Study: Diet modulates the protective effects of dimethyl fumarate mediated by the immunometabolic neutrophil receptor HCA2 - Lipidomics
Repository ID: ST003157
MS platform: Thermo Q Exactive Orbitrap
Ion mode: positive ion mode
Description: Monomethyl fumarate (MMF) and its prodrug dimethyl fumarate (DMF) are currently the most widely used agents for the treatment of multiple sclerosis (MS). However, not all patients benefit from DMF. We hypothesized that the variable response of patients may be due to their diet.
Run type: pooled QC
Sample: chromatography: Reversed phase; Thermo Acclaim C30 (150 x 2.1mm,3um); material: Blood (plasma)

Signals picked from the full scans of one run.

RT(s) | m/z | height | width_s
705 | 822.093 | 3.7e5 | 20
705 | 1680.212 | 3.1e5 | 11
705 | 775.529 | 3.1e5 | 21
705 | 1320.389 | 3.0e5 | 13
705 | 1308.895 | 2.9e5 | 13
705 | 1298.395 | 2.6e5 | 11
705 | 1261.386 | 2.5e5 | 17
705 | 1282.886 | 2.4e5 | 13
705 | 1655.216 | 2.4e5 | 16
705 | 1659.217 | 2.3e5 | 17
705 | 1011.564 | 2.3e5 | 20
705 | 1579.155 | 2.1e5 | 13
705 | 1333.392 | 2.0e5 | 11
705 | 1203.599 | 2.0e5 | 21
705 | 811.101 | 2.0e5 | 19
705 | 1108.554 | 1.7e5 | 24
705 | 1030.536 | 1.6e5 | 33
705 | 805.558 | 1.3e5 | 30
708 | 776.560 | 3.0e6 | 13
708 | 850.572 | 1.6e6 | 17
708 | 919.576 | 1.5e6 | 24
708 | 842.602 | 9.5e5 | 17
708 | 835.100 | 8.9e5 | 15
708 | 916.602 | 6.6e5 | 24
708 | 824.110 | 4.4e5 | 15
708 | 1295.387 | 3.8e5 | 15
708 | 987.564 | 3.2e5 | 27
708 | 1588.167 | 3.0e5 | 11
708 | 1587.208 | 2.7e5 | 13
708 | 896.568 | 2.7e5 | 21
708 | 984.590 | 2.5e5 | 25
708 | 880.589 | 2.0e5 | 18
708 | 964.557 | 1.7e5 | 22
708 | 1079.550 | 1.6e5 | 21
711 | 970.574 | 2.1e6 | 24
711 | 1038.561 | 1.2e6 | 26
711 | 797.655 | 9.6e5 | 16
711 | 892.557 | 8.8e5 | 22
711 | 871.665 | 6.0e5 | 24
711 | 798.542 | 4.5e5 | 14
711 | 1174.538 | 3.5e5 | 31
711 | 820.521 | 3.2e5 | 12
711 | 960.544 | 3.2e5 | 25
711 | 819.637 | 2.2e5 | 16
711 | 932.559 | 1.7e5 | 28
714 | 613.556 | 1.4e6 | 15
714 | 791.615 | 7.0e5 | 18
714 | 1106.550 | 6.4e5 | 29
714 | 829.605 | 4.6e5 | 12
714 | 856.543 | 3.1e5 | 15
714 | 1052.578 | 2.6e5 | 28
714 | 655.565 | 2.2e5 | 22
714 | 1016.564 | 2.2e5 | 16
714 | 605.551 | 1.7e5 | 17
714 | 756.555 | 1.6e5 | 39
716 | 816.588 | 9.6e5 | 17
716 | 1120.568 | 2.4e5 | 23
716 | 1179.603 | 2.0e5 | 13
716 | 1580.195 | 1.4e5 | 13
716 | 968.559 | 1.2e5 | 19
717 | 742.574 | 2.2e6 | 18
717 | 629.551 | 4.0e5 | 15
717 | 1242.526 | 1.9e5 | 14
717 | 924.532 | 1.6e5 | 7
717 | 1055.555 | 1.5e5 | 22
717 | 1097.525 | 1.5e5 | 17
717 | 764.618 | 1.4e5 | 11
719 | 828.632 | 2.0e5 | 12
719 | 1490.874 | 1.6e5 | 11
719 | 1233.498 | 1.1e5 | 17
721 | 768.589 | 4.9e6 | 21
721 | 639.573 | 1.8e5 | 12
721 | 1191.529 | 1.5e5 | 16
721 | 1558.215 | 1.2e5 | 14
721 | 872.539 | 1.1e5 | 14
721 | 886.630 | 1.1e5 | 16
723 | 1468.889 | 2.5e5 | 12
723 | 746.678 | 2.0e5 | 16
723 | 746.552 | 1.5e5 | 14
723 | 973.552 | 1.4e5 | 16
725 | 846.599 | 2.5e6 | 16
725 | 914.587 | 7.6e5 | 18
725 | 771.640 | 2.5e5 | 14
725 | 873.659 | 1.6e5 | 16
725 | 982.575 | 1.6e5 | 18
725 | 904.561 | 1.4e5 | 14
725 | 1050.564 | 1.3e5 | 19
725 | 1188.553 | 1.2e5 | 18
726 | 563.466 | 4.9e5 | 14
726 | 972.545 | 1.1e5 | 18
728 | 816.551 | 1.2e5 | 10
728 | 853.568 | 1.1e5 | 21
729 | 631.567 | 7.6e5 | 11
729 | 794.572 | 5.2e5 | 13
729 | 908.624 | 2.6e5 | 11
729 | 861.686 | 1.6e5 | 12
729 | 685.435 | 1.5e5 | 53
729 | 653.551 | 1.4e5 | 10
731 | 913.579 | 2.8e5 | 11
731 | 702.545 | 2.5e5 | 13
731 | 935.565 | 2.0e5 | 13
731 | 546.489 | 1.5e5 | 15
731 | 686.574 | 1.3e5 | 10
733 | 589.481 | 1.0e6 | 15
733 | 691.529 | 3.3e5 | 13
733 | 770.570 | 2.5e5 | 12
733 | 890.529 | 1.4e5 | 10
735 | 778.577 | 1.7e6 | 14
735 | 639.497 | 5.3e5 | 17
735 | 800.560 | 4.2e5 | 19
735 | 637.557 | 4.0e5 | 14
735 | 822.541 | 2.8e5 | 14
735 | 810.567 | 1.9e5 | 15
735 | 832.546 | 1.7e5 | 12
735 | 549.489 | 1.3e5 | 10
735 | 958.516 | 1.2e5 | 10
737 | 665.513 | 3.1e6 | 14
737 | 660.558 | 7.9e5 | 12
737 | 589.556 | 5.3e5 | 14
737 | 681.486 | 3.6e5 | 12
737 | 643.531 | 2.7e5 | 14
737 | 853.609 | 1.7e5 | 14
737 | 634.542 | 1.7e5 | 15
737 | 958.691 | 1.6e5 | 10
737 | 858.562 | 1.5e5 | 14
737 | 445.368 | 1.4e5 | 10
737 | 511.244 | 1.4e5 | 10
739 | 679.432 | 2.0e5 | 10
739 | 880.551 | 1.4e5 | 26
741 | 822.637 | 2.0e6 | 22
741 | 696.557 | 5.3e5 | 13
741 | 701.512 | 4.5e5 | 13
743 | 752.560 | 3.9e6 | 11
743 | 1526.868 | 1.6e6 | 14
743 | 770.606 | 1.5e6 | 18
743 | 615.496 | 1.4e6 | 11
743 | 605.550 | 1.1e6 | 13
743 | 774.542 | 8.4e5 | 14
743 | 1594.857 | 8.4e5 | 11
743 | 1527.370 | 5.1e5 | 11
743 | 1464.895 | 5.1e5 | 14
743 | 844.620 | 4.1e5 | 17
743 | 611.541 | 3.5e5 | 11
743 | 821.597 | 2.7e5 | 11
743 | 1611.846 | 2.7e5 | 16
743 | 1026.562 | 2.5e5 | 21
743 | 610.541 | 2.4e5 | 11
743 | 864.509 | 2.4e5 | 13
743 | 1662.844 | 2.2e5 | 16
743 | 842.915 | 2.1e5 | 11
743 | 848.538 | 2.0e5 | 15
743 | 826.557 | 2.0e5 | 13
743 | 1584.826 | 1.7e5 | 20
743 | 984.707 | 1.7e5 | 11
743 | 932.500 | 1.7e5 | 13
743 | 1589.859 | 1.5e5 | 9
743 | 1520.856 | 1.5e5 | 9
743 | 1586.830 | 1.4e5 | 26
745 | 818.603 | 4.0e6 | 16
745 | 774.929 | 1.3e6 | 14
745 | 928.601 | 1.1e6 | 19
745 | 886.592 | 3.7e5 | 21
745 | 958.572 | 3.7e5 | 18
745 | 1515.876 | 3.3e5 | 11
745 | 792.588 | 2.9e5 | 16
745 | 1279.823 | 2.4e5 | 24
745 | 996.591 | 2.3e5 | 20
745 | 1730.832 | 1.9e5 | 14
745 | 1215.228 | 1.9e5 | 12
745 | 945.594 | 1.8e5 | 17
745 | 838.547 | 1.7e5 | 9
745 | 411.346 | 1.5e5 | 9
745 | 1210.214 | 1.4e5 | 19
745 | 1223.722 | 1.4e5 | 19
748 | 890.586 | 1.7e6 | 18
748 | 1180.732 | 4.8e5 | 14
748 | 1646.206 | 4.2e5 | 15
748 | 850.629 | 3.2e5 | 18
748 | 1634.214 | 2.7e5 | 12
748 | 675.516 | 2.2e5 | 21
748 | 907.574 | 2.1e5 | 21
748 | 1064.576 | 1.7e5 | 17
748 | 393.297 | 1.6e5 | 48
748 | 1094.548 | 1.6e5 | 23
748 | 1169.741 | 1.4e5 | 15
748 | 1652.814 | 1.4e5 | 11
748 | 1174.737 | 1.4e5 | 9
748 | 888.647 | 1.2e5 | 20
748 | 1171.245 | 1.2e5 | 10
750 | 725.164 | 1.3e6 | 13
750 | 503.107 | 1.2e6 | 13
750 | 850.572 | 7.4e5 | 17
750 | 741.196 | 5.3e5 | 13
750 | 871.667 | 4.6e5 | 17
750 | 415.036 | 4.5e5 | 13
750 | 341.108 | 4.1e5 | 13
750 | 429.088 | 4.1e5 | 13
750 | 367.992 | 3.9e5 | 13
750 | 387.023 | 3.4e5 | 13
750 | 801.245 | 3.0e5 | 10
